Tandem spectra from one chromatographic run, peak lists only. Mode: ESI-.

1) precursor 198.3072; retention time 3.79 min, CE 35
119.0247 [10]
160.8415 [34]
162.8385 [100]

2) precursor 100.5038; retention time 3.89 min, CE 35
56.0140 [71]
65.0804 [38]
66.9026 [38]
72.9930 [100]
91.9036 [37]

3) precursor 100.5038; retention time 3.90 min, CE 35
47.9191 [65]
56.0141 [85]
72.9928 [100]

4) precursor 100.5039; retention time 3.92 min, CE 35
72.9930 [100]
84.0716 [36]
93.0317 [37]
93.9182 [40]

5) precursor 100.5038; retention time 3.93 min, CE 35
56.0142 [20]
72.9929 [100]

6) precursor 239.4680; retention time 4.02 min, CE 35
80.9649 [62]
86.9906 [8]
96.9597 [16]
103.0219 [5]
125.0240 [7]
131.0169 [30]
156.9960 [5]
159.0116 [100]
160.0152 [6]

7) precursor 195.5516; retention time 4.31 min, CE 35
110.0357 [4]
138.0304 [5]
160.8416 [13]
180.0283 [100]

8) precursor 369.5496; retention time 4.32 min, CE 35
93.0342 [12]
172.9908 [100]
173.9942 [6]

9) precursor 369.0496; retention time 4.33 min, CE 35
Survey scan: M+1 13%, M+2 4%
93.0343 [12]
172.9908 [100]
173.9943 [6]

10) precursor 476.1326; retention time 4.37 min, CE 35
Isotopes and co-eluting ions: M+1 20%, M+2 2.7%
93.0342 [10]
172.9907 [100]
173.9943 [5]

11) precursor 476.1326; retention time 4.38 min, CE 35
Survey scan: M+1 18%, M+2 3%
93.0342 [9]
172.9908 [100]
173.9944 [4]

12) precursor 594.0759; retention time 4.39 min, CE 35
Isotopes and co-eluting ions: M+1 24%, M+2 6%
93.0342 [5]
172.9907 [100]
173.9943 [7]

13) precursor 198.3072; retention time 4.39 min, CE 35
111.0813 [4]
160.8416 [39]
162.8386 [100]

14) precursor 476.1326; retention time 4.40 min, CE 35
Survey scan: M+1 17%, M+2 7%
93.0343 [9]
172.9908 [100]
173.9943 [5]

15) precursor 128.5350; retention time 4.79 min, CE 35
64.0112 [24]
84.0452 [61]
85.0292 [100]

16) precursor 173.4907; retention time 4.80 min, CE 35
79.9571 [16]
93.0343 [100]
94.0376 [5]

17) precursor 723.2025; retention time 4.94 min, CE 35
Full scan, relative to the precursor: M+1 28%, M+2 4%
182.0275 [100]
183.0310 [6]

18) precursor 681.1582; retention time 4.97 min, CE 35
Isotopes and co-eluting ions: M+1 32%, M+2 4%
113.0240 [9]
144.0453 [9]
182.0275 [100]
183.0308 [7]
188.0346 [8]
193.0500 [5]
203.0010 [10]

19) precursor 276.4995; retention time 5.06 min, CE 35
181.0197 [12]
196.0430 [100]
197.0463 [12]

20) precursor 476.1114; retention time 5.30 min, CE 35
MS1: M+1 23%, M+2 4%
79.9570 [10]
80.9649 [15]
132.0450 [4]
212.0016 [100]
213.0048 [7]

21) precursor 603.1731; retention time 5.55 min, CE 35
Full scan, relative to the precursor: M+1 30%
123.0448 [14]
203.0012 [100]
204.0046 [6]

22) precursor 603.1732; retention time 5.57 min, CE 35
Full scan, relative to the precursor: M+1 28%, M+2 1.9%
123.0448 [14]
203.0012 [100]
204.0046 [7]

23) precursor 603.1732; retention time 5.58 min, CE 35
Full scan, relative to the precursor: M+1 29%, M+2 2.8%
123.0448 [14]
203.0012 [100]
204.0047 [6]

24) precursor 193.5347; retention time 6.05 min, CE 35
93.0343 [31]
150.0556 [100]

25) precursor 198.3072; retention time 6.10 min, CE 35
160.8416 [36]
162.8386 [100]

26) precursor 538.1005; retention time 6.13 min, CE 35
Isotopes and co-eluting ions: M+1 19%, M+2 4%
79.9570 [4]
107.0499 [10]
187.0063 [100]
188.0098 [6]

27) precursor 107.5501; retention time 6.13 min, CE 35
52.8960 [100]
55.0912 [80]
55.6176 [95]
58.4809 [82]
58.6472 [91]
62.9329 [86]
99.7527 [91]

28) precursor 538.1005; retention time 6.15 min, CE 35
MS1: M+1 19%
79.9570 [4]
107.0498 [11]
187.0063 [100]
188.0099 [7]

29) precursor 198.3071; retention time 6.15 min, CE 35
160.8416 [38]
162.8386 [100]

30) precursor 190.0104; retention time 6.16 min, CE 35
81.9529 [28]
82.9607 [8]
107.0499 [100]
108.0531 [7]

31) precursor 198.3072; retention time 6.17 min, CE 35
155.1074 [5]
160.8416 [41]
162.8386 [100]

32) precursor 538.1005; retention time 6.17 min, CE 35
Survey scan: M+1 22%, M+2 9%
79.9570 [5]
107.0498 [11]
187.0063 [100]
188.0098 [8]

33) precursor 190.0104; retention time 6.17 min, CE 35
81.9529 [30]
81.9613 [5]
82.9608 [7]
107.0499 [100]
108.0532 [7]

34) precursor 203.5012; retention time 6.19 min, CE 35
75.0271 [12]
79.9571 [17]
123.0448 [100]
124.0481 [7]

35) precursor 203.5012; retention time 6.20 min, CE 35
59.0137 [4]
75.0271 [9]
79.9571 [21]
80.9650 [5]
123.0448 [100]
124.0482 [5]

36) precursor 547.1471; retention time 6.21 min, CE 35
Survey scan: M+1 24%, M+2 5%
79.9570 [4]
107.0498 [10]
187.0064 [100]
188.0099 [6]

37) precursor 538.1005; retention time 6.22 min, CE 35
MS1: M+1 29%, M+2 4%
79.9570 [5]
107.0499 [12]
187.0064 [100]
188.0098 [6]

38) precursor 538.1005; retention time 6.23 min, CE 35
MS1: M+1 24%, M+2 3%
79.9570 [5]
107.0498 [11]
187.0063 [100]
188.0099 [6]

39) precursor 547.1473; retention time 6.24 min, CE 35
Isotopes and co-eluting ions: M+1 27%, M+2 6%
107.0499 [12]
187.0063 [100]
188.0097 [5]

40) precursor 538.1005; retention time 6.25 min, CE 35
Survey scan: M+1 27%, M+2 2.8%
79.9571 [5]
107.0498 [12]
187.0063 [100]
188.0097 [6]

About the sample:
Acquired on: Thermo Orbitrap Exploris 480
Run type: pooled QC
Run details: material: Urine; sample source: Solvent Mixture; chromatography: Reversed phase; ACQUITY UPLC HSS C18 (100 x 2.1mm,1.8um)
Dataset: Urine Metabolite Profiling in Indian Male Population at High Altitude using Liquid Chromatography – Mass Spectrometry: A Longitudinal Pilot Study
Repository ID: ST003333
